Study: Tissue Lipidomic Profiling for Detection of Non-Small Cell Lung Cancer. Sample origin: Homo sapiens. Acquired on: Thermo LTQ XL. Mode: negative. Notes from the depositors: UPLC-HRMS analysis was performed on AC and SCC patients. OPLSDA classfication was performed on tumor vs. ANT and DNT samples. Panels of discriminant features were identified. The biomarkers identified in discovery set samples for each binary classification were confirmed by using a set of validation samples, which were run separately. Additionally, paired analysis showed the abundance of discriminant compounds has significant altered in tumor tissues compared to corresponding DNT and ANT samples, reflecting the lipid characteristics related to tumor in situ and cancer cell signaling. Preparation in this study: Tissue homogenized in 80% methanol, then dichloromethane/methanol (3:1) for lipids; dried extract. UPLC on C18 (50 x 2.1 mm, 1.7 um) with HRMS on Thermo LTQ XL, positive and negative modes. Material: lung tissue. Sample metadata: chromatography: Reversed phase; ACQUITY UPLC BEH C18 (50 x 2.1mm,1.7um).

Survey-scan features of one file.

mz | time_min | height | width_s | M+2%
273.038 | 0.46 | 2.3e6 | 11 | -
178.017 | 0.46 | 1.9e6 | 6 | -
377.085 | 0.46 | 1.8e6 | 7 | -
727.399 | 0.46 | 1.2e6 | 6 | -
455.101 | 0.46 | 1.2e6 | 9 | -
245.043 | 0.46 | 9.9e5 | 6 | -
256.058 | 0.46 | 7.2e5 | 6 | -
248.960 | 0.49 | 5.3e7 | 7 | -
112.984 | 0.49 | 4.7e7 | 7 | 1
224.998 | 0.49 | 2.1e7 | 9 | -
124.006 | 0.49 | 1.5e7 | 13 | -
195.024 | 0.49 | 5.5e6 | 9 | -
215.032 | 0.49 | 5.1e6 | 9 | -
154.972 | 0.49 | 4.7e6 | 9 | -
180.972 | 0.49 | 4.6e6 | 11 | -
152.977 | 0.49 | 4.5e6 | 9 | -
267.073 | 0.49 | 3.5e6 | 13 | -
181.965 | 0.49 | 3.0e6 | 9 | -
269.087 | 0.49 | 2.8e6 | 6 | -
145.060 | 0.49 | 2.8e6 | 15 | -
131.011 | 0.49 | 2.8e6 | 6 | -
128.034 | 0.49 | 2.2e6 | 15 | -
238.931 | 0.49 | 1.7e6 | 11 | -
191.994 | 0.49 | 1.6e6 | 11 | -
179.055 | 0.49 | 1.6e6 | 16 | -
170.943 | 0.49 | 1.5e6 | 12 | -
288.858 | 0.49 | 1.1e6 | 5 | -
183.962 | 0.49 | 1.1e6 | 9 | -
104.952 | 0.49 | 1.0e6 | 9 | -
225.986 | 0.49 | 9.7e5 | 9 | -
539.138 | 0.49 | 9.4e5 | 7 | -
284.774 | 0.49 | 9.2e5 | 5 | -
310.114 | 0.49 | 9.1e5 | 6 | -
181.070 | 0.49 | 9.1e5 | 9 | -
126.002 | 0.49 | 9.1e5 | 13 | -
294.803 | 0.49 | 7.8e5 | 5 | -
203.019 | 0.49 | 7.8e5 | 11 | -
240.928 | 0.49 | 7.7e5 | 9 | -
271.004 | 0.49 | 7.5e5 | 10 | -
204.003 | 0.49 | 7.4e5 | 13 | -
